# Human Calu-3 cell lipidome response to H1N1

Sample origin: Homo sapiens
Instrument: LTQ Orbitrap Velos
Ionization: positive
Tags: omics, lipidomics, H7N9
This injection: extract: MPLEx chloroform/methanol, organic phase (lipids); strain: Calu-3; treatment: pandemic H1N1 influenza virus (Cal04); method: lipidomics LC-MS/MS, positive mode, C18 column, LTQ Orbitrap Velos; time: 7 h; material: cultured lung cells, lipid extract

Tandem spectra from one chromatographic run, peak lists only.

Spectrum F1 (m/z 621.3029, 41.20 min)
215.0796 4
223.0413 2
241.1868 8
243.1559 1
271.1324 14
279.1122 6
335.1012 17
351.1718 1
377.0485 1
433.1589 13
453.1447 4
509.2113 38
565.2923 100
566.2231 1
603.5007 1
604.3767 1

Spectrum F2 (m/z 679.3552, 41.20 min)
99.0151 3
133.0844 4
134.1066 3
159.0718 3
184.0704 100
185.0741 24
186.0744 16
226.0947 3
407.0587 3
429.9284 3
513.8800 3
527.2805 4
533.4745 3
583.2327 3
647.4110 3

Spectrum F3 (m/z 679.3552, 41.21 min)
183.9684 95
185.0525 37
186.0367 24
419.2877 7
467.1446 7
550.7101 9
561.3152 15
591.3320 9
593.6150 15
594.2344 10
615.9896 11
619.3513 21
621.5513 33
623.3003 14
633.1887 8
634.4078 9
635.2899 12
643.3257 9
660.7462 29
661.5277 81
662.4673 100
671.3390 8

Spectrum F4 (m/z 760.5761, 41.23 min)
183.9660 100
184.9060 1
280.9777 2
429.0118 1
431.1132 2
496.3660 5
503.1274 2
504.3095 5
505.1266 2
522.4449 8
547.4174 2
575.5286 6
601.6157 4
606.6048 1
619.5534 18
675.3082 1
700.7548 1
701.4860 1
717.5277 1
742.5076 30
743.6030 5

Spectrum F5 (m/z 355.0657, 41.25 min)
103.1158 10
131.0510 4
175.0902 14
175.9815 3
255.1641 8
263.2784 2
267.0293 100
267.9859 5
268.8685 3
270.0550 6
291.7014 4
293.1623 3
295.1427 6
299.1335 5
310.1194 3
318.3799 3
319.2061 3
326.2291 2
336.6886 8
337.3715 32
338.2615 17
339.0497 5

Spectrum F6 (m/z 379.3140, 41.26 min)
95.0843 11
97.0999 6
109.1000 8
120.1551 5
123.1153 9
190.1844 5
248.0361 5
263.0334 5
281.8203 6
306.7908 5
379.3157 100

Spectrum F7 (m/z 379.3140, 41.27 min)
123.0327 5
165.1419 9
177.1254 6
212.2084 5
250.1376 4
291.1945 8
295.1975 7
303.2509 6
305.2669 4
307.1856 7
318.8860 12
321.2813 9
323.2636 6
329.3686 15
333.2715 6
334.2805 6
335.0358 5
343.2668 20
348.1346 4
361.3586 100
362.3333 14
370.9169 18

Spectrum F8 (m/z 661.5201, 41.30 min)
184.0069 100
184.8892 3
223.0754 1
265.2852 1
468.5681 1
515.5130 2
527.2114 1
529.3550 2
566.4153 1
575.7830 3
589.8613 2
599.5612 2
600.4894 1
601.2604 2
604.0025 2
605.3625 4
618.7186 1
626.4362 1
643.4738 25
644.5035 2
645.9412 2
661.5242 20

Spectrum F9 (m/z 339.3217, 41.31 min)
95.0844 100
97.1000 61
109.0998 74
111.1155 33
121.0994 4
123.1153 48
125.1308 8
135.1151 4
137.1306 24
139.1101 3
149.1306 4
151.1459 10
153.1254 3
163.1462 2
165.1617 5
179.1767 4
193.1923 4
247.2393 3
249.2542 14
265.2487 3
267.2646 50
322.3140 2

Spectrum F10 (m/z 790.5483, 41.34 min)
183.9195 27
392.4370 4
433.2682 4
435.2198 13
463.3050 20
520.3614 8
524.2268 6
536.3055 4
579.6425 4
591.3916 17
605.5708 100
628.6395 5
649.5756 10
666.6350 11
668.7218 6
730.7668 6
731.5331 30
747.7151 10
754.5054 5
763.4333 4
772.7118 27
773.6504 6

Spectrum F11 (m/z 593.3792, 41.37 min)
104.1057 100
106.8719 5
115.0053 5
164.9178 8
184.0701 25
246.2491 5
267.8092 5
274.7544 6
342.4014 5
376.1864 5
399.9885 8

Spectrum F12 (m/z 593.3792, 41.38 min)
453.4379 13
457.2431 14
461.1844 19
474.1762 18
503.1523 20
508.2477 31
509.2634 36
529.4316 27
533.3461 31
534.5449 26
535.2966 38
549.4202 21
566.0844 17
569.1255 13
574.6627 25
575.4754 80
576.3851 75
577.1012 38
581.2963 20
584.6868 67
585.4814 25
593.3879 100

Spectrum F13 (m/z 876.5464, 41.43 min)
594.5397 14
602.4954 25
603.6021 16
649.8680 19
668.4108 15
691.6300 69
692.7501 13
701.6716 28
749.8611 15
756.8577 38
789.6006 62
791.5056 91
817.7942 65
818.8513 19
826.7147 23
832.6721 18
840.7078 16
844.6608 17
849.3668 25
857.3600 13
858.7200 100
859.5461 23

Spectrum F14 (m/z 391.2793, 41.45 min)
71.0865 6
113.1079 25
148.9450 84
166.9472 17
251.1151 2
260.9156 21
279.0542 100
373.1935 4
374.1057 1

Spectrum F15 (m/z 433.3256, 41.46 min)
98.9828 100
149.0211 5
208.9499 20
210.9468 28
212.9436 4
320.9149 4
322.9106 4
377.0866 1

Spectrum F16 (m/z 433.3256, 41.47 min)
99.0475 3
127.0845 10
141.0592 8
167.0424 2
208.8892 6
210.9698 9
213.0014 1
275.1326 9
289.1213 8
293.1710 13
307.1718 8
318.9072 14
320.8842 100
321.9710 6
322.8871 77
323.7649 2
377.1188 3
405.2479 1
415.3752 5
416.2805 3

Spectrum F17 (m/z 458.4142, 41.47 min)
95.0844 1
98.0953 2
116.1056 2
156.1362 7
174.1466 35
325.3061 100
440.4041 4
458.4145 78

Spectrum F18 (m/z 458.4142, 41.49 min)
174.1069 11
325.2702 100
326.2315 3
440.3770 7
441.3884 7
458.4074 44

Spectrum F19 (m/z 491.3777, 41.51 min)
241.2076 9
341.1737 14
371.1702 11
403.2054 12
406.2355 14
406.9931 22
415.1466 8
417.1962 9
429.2910 10
431.3137 37
433.2697 19
445.3404 8
447.3059 11
448.8956 9
449.9667 8
455.2197 12
464.2171 10
472.4164 12
473.3069 100
474.2087 57
482.9606 37
489.4579 9

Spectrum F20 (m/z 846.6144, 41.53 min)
116.1453 2
131.9823 2
146.9789 3
184.0705 100
185.0741 10
186.0741 3
219.1692 3
255.0266 2
258.9543 2
398.1750 2
443.9193 2
467.7367 2
593.1902 2
663.4866 27
734.2105 2
750.2480 2
787.4769 7

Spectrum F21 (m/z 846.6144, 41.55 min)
184.1073 3
397.3292 3
510.4166 3
555.8544 4
564.6353 4
661.6884 67
663.6401 9
697.4930 6
698.3872 4
705.4551 4
759.6069 12
766.8911 4
773.4690 13
783.5419 4
785.3735 4
787.5106 100
803.5110 4
810.6161 8
823.9816 3
828.5959 54
829.6118 17
846.6223 35

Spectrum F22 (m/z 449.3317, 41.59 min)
109.1309 5
141.1047 4
151.0635 5
222.1729 4
282.0775 7
299.9396 5
330.1181 4
335.2580 10
352.1750 5
359.3304 4
371.1117 6
373.9637 6
389.1551 32
390.4616 10
393.1381 47
405.3130 6
413.4895 5
415.3755 7
431.3336 100
432.2995 25
432.9756 5
449.3280 93

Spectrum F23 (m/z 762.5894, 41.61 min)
184.0133 51
185.0446 2
186.0269 2
339.3525 4
399.3687 3
424.3813 2
478.4249 1
480.3206 3
494.3024 1
505.0891 1
549.4979 1
577.5850 60
621.5868 7
622.5021 2
664.6671 2
702.5197 3
719.3990 3
726.9817 2
744.6569 100
745.5756 4

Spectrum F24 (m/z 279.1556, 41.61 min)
95.0840 12
109.1002 11
121.0999 12
123.0789 11
123.1156 11
137.1288 12
149.0214 100
223.0478 25
243.2041 11
261.2180 18

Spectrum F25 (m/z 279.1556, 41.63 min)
51.0383 2
109.0963 2
134.0033 2
149.0946 30
165.1349 5
167.0771 15
169.1867 2
179.2044 4
201.2110 3
205.0407 100
205.9077 4
207.1753 2
217.1803 2
218.9919 2
223.1253 3
233.1184 7
233.9442 3
235.2819 4
236.2986 3
243.2419 12
261.1857 47
262.1369 15

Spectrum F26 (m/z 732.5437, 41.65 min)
184.0061 100
490.4146 2
494.3481 2
520.4977 2
547.5152 18
549.3733 3
587.4543 3
589.4028 3
591.5895 14
617.5424 2
646.8916 4
671.4487 3
672.5905 3
673.5410 7
674.5208 5
676.5225 3
686.5946 2
696.4369 3
697.6614 2
714.5522 21
715.6217 9
723.8888 7

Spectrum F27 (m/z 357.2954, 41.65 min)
115.0375 28
119.0748 2
165.9484 2
220.2241 2
227.1967 2
227.9220 21
237.9172 3
265.9387 3
267.9644 30
268.9941 5
276.8115 4
284.0197 2
285.0060 10
286.0058 7
286.8070 2
287.0031 40
288.0024 3
298.8446 3
316.8539 100
317.8556 5
326.8493 24
339.0076 2

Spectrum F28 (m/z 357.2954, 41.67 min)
87.0346 2
114.9887 31
133.0563 23
209.0734 4
213.1368 3
227.0743 23
228.2820 1
240.2695 2
245.1180 100
265.2260 1
267.2299 5
269.0365 9
271.8791 2
283.2942 3
296.7097 7
297.3352 5
299.8651 2
313.0464 3
321.3030 4
339.2025 20
340.2271 6
348.8398 2

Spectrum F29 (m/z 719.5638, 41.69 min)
183.9839 96
185.1067 2
217.1352 3
221.1581 2
437.2096 2
463.4187 8
483.3552 2
484.3329 5
518.6556 2
578.7146 2
599.2351 3
604.6648 6
634.7170 3
658.9224 2
659.8292 3
661.6831 4
675.1484 2
683.4137 4
701.5475 100
702.4208 18
709.8857 3
711.0430 3

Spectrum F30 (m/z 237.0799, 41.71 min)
116.9666 76
134.9769 11
152.9871 3
195.0335 100
227.9224 1
237.0802 7

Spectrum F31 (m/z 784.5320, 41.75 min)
183.9540 7
339.3792 2
579.6243 1
625.6014 9
643.5693 100
644.5962 1
724.6096 2
725.5155 17
726.4875 2
741.4232 2
766.5774 15
767.5966 2
784.5258 6

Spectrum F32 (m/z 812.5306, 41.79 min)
184.0409 15
207.9388 54
443.1832 4
545.4567 7
550.4363 4
605.6227 100
612.5848 6
627.6733 46
637.7736 6
645.7053 10
649.7211 5
670.4623 5
698.6223 6
714.6100 39
725.6562 65
739.0090 4
752.5852 5
753.6998 27
754.9542 7
756.4385 16
794.5205 26
795.4933 15

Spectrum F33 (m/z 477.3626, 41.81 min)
267.1935 5
269.1816 6
288.1840 6
298.0183 6
347.3048 6
369.0989 8
370.4326 7
383.2732 6
392.0702 20
392.9338 7
401.0593 7
403.4183 11
417.1611 12
419.7644 23
446.8488 5
449.3979 7
450.9563 5
456.2081 8
459.3525 100
460.3653 77
461.3126 9
468.1440 7

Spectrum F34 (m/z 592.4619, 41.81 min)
104.1057 100
124.9982 4
184.0707 18
592.4611 44

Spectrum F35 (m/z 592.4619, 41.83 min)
184.1124 17
412.9377 11
458.4611 7
505.4846 24
507.8661 12
510.3658 8
532.3101 13
533.3709 18
534.6039 31
535.6626 9
548.1870 11
549.4300 10
550.3614 12
556.4067 16
557.5082 8
569.6462 9
573.9049 13
574.6487 75
575.4837 100
576.1790 8
583.6856 56
584.4723 26

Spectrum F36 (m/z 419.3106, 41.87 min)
85.0506 6
127.0426 44
141.0953 2
148.9734 22
167.1239 1
261.1874 4
275.0146 100
289.1889 5
293.1950 30
297.2118 1
307.2906 1
359.0221 1
361.2410 3
363.2345 2
389.2944 1
401.2948 7
402.4631 2

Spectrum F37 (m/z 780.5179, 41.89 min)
99.8720 1
124.9980 2
146.9798 12
155.1395 1
176.1940 1
184.0708 100
185.0745 5
186.0743 3
191.1417 1
305.1197 1
314.8838 1
346.8100 1
536.7786 2
562.2430 3
575.4998 4
582.6567 1
597.4771 42
639.4901 2
695.3491 2
720.3789 4
721.4681 26
752.3920 1

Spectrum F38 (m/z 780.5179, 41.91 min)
184.0536 5
392.2361 2
413.4327 2
532.6115 2
534.4352 2
562.3899 5
590.2881 3
597.6733 9
624.5463 1
639.5871 2
657.6199 2
677.3551 1
702.2804 3
720.5129 10
721.5787 100
722.3813 2
723.3640 4
724.4448 2
737.5502 2
752.5033 2
762.8276 7
763.6935 2

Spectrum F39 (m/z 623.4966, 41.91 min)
91.0530 14
93.0687 11
95.0843 21
105.0685 10
107.0840 8
109.0995 11
119.0838 14
121.0994 17
123.1155 8
131.0837 9
133.0993 13
135.1146 10
184.0707 100
185.0739 16
280.1147 7
337.2689 15
339.2849 18
434.1507 12
435.1521 15
510.1789 9
511.1830 18
623.4943 33

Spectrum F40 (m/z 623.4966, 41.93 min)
184.1394 19
185.1334 6
225.1985 5
241.2056 5
269.2779 5
272.2883 8
319.3507 8
336.3571 7
337.3192 100
339.2700 100
343.3235 4
435.3484 10
509.2882 6
510.2853 10
511.2392 9
535.1880 7
563.4600 5
566.2665 17
567.3331 55
593.2220 4
605.4573 16
606.3902 7

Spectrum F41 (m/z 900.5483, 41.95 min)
347.0881 14
619.2150 16
688.4673 18
715.7208 36
780.7679 21
784.8705 15
797.6620 16
802.6703 11
813.6246 35
815.5337 100
827.7949 11
840.6050 46
841.7136 36
842.6127 18
844.4694 12
857.7156 18
864.6852 13
882.1995 60
882.9388 34
883.8976 21
891.1602 16
900.5398 94

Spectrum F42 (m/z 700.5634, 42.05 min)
183.9453 16
191.1451 2
295.1658 2
364.2144 6
371.1861 3
413.2533 2
434.2898 3
495.4854 3
520.5829 9
538.6607 11
539.4376 3
602.5945 3
614.9974 2
615.6390 18
640.6386 4
641.4362 11
648.5620 3
656.2375 2
657.4670 2
681.6171 5
682.5703 100
683.3768 12

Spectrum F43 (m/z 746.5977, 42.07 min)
184.0096 100
184.9172 2
364.2483 12
383.2263 4
410.3542 4
464.4577 3
482.3893 2
547.4004 8
548.4628 2
605.5254 19
631.7371 2
648.6807 2
649.4093 1
686.5710 2
690.3134 5
693.0898 1
703.4346 3
710.7056 3
711.5864 2
728.6315 18
729.5140 10
746.5900 9

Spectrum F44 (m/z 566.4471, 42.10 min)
104.1057 100
124.9981 5
184.0706 21
566.4461 35

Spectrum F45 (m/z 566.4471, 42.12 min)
184.0833 15
280.0206 9
372.2028 33
408.2180 8
427.1391 8
452.2694 11
480.7462 15
505.4519 18
506.2115 25
507.1974 26
508.3830 35
509.0244 18
510.3401 50
523.1286 15
524.2802 10
530.4284 14
534.8564 9
545.5227 9
547.7257 12
548.5340 100
549.4349 85
558.2163 29

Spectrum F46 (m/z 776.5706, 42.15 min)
183.9556 100
184.8259 1
504.3334 1
512.5575 2
591.5637 1
614.5764 1
758.6816 23

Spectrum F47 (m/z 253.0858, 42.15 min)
95.0844 6
97.1000 4
108.9251 46
109.0998 4
111.1154 3
116.9664 34
123.1161 6
126.9354 9
132.9612 17
150.9540 15
150.9713 6
168.9817 100
192.9995 19
195.0332 38
197.1177 4
207.1323 4
211.0269 15
217.1912 5
229.9200 45
235.1630 6
235.2003 6
239.9151 14

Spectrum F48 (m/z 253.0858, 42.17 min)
97.1253 3
137.0889 6
147.0556 4
151.0568 10
153.1308 3
165.2133 4
169.0619 4
175.0424 7
177.0602 16
179.1250 6
193.0395 44
194.9605 91
195.9496 8
197.1355 9
207.2302 8
209.0541 2
210.9598 71
212.0695 2
217.1692 15
225.2056 4
235.1116 100
236.2046 7

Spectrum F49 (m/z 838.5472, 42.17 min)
104.0839 4
104.9531 4
184.0704 100
193.9865 4
207.9950 48
259.0434 4
341.4062 4
357.1487 5
358.1387 4
402.1578 10
466.1829 4
487.3326 4
512.5851 5
546.2535 5
620.3202 7
631.5541 8
653.5471 7
655.6027 6
694.2264 5
722.4045 5
782.4227 8
831.5247 5

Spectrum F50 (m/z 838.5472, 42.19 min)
184.0360 23
437.3095 17
509.1390 15
526.4670 15
604.1022 15
620.3992 51
653.6444 76
655.5759 20
698.3507 14
751.5674 50
756.5562 14
758.5625 77
762.6160 25
778.6396 53
779.6188 100
780.5491 35
782.5155 57
794.6689 15
803.3512 16
820.6804 54
821.5503 17
829.1820 16

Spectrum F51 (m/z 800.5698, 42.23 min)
184.0976 52
395.2587 4
464.4101 22
482.5017 27
502.3208 7
577.7244 3
580.5033 51
594.5493 6
616.5927 3
617.6305 17
620.5240 5
647.5904 3
718.9448 3
738.8857 4
740.8596 6
741.4850 100
764.8260 17
765.6138 3
768.5049 7
771.8807 3
782.6281 68
783.5172 4

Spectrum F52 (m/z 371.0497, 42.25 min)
111.1436 1
128.9435 11
147.0217 10
195.0472 6
241.0799 11
259.1175 38
268.1919 2
268.9779 1
294.9982 4
311.0621 2
313.0595 1
328.9647 30
353.1937 11
355.0076 100

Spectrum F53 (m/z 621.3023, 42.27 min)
147.1149 3
159.0783 4
184.0707 2
193.0385 2
213.1609 4
215.1399 9
223.0486 10
241.1913 2
243.1711 4
244.9933 2
271.2019 20
279.1106 14
295.1053 2
321.0248 2
335.1728 13
377.0861 4
397.0570 1
433.1482 25
453.1164 11
509.1777 23
565.2421 3
621.3014 100

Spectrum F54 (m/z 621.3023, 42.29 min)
159.0154 2
185.0812 1
215.1421 3
223.0504 2
241.1190 8
243.2076 2
271.2149 12
279.0975 4
335.1006 20
351.1550 2
377.0782 3
397.1643 1
433.1248 21
453.0963 6
509.1422 36
557.4398 1
561.3602 1
565.2329 100
566.0222 4
603.5432 3
604.4609 2

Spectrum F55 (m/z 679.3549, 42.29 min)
133.0837 9
184.0707 100
185.0737 16
186.0747 7
246.2707 3
292.2342 4
292.7087 3
343.3904 4
360.3924 4
396.3044 3
455.0706 4
589.4999 4

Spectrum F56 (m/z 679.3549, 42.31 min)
177.0123 10
184.1290 32
185.0610 7
265.1474 7
309.3013 10
383.1653 10
423.3478 14
489.6783 7
491.2453 10
516.6228 7
520.4688 8
558.8083 8
574.6323 9
590.5303 11
594.7089 14
604.3092 11
619.2223 24
621.0783 23
652.0882 11
660.7390 18
661.5411 68
662.4726 100

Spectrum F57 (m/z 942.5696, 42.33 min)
643.5062 14
650.3287 14
662.2146 15
680.5573 14
721.3600 13
779.0664 15
780.4137 30
827.0895 20
854.0448 18
855.1038 15
855.7888 21
856.6233 21
857.5220 76
862.5815 16
881.2727 16
882.3925 46
883.3687 16
884.5880 19
899.7853 33
915.0277 16
924.8224 100
925.9651 26

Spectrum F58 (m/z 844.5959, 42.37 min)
120.9646 6
184.0707 47
195.0001 1
252.2652 13
256.2600 2
264.2649 100
282.2751 10
339.2847 6
340.2880 6
385.2690 4
386.2721 4
407.2509 4
408.2537 6
459.2422 3
460.2454 2
490.4908 2
502.4900 3
504.5061 6
505.2278 4
506.2280 4
520.5013 7
844.5971 2

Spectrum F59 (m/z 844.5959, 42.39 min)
184.0296 15
264.2092 73
339.3590 6
407.3635 10
408.2357 11
459.3146 53
460.2798 33
490.5593 10
502.4425 80
505.2741 90
506.3568 100
507.3862 6
520.4862 90
648.5638 9
659.7347 65
664.4119 7
682.4774 6
698.5461 7
724.5581 14
785.6364 31
808.6431 7
826.6686 86

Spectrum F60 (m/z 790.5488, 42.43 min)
184.1205 27
186.0350 5
435.2094 23
437.4538 8
441.3936 5
453.3620 5
461.3203 4
462.0295 4
463.3038 20
504.1879 5
509.3629 4
527.2720 5
605.5914 100
632.0642 4
676.3613 4
705.3337 5
716.8429 13
731.5139 23
747.6838 5
772.6599 28
773.5664 9
774.2219 4
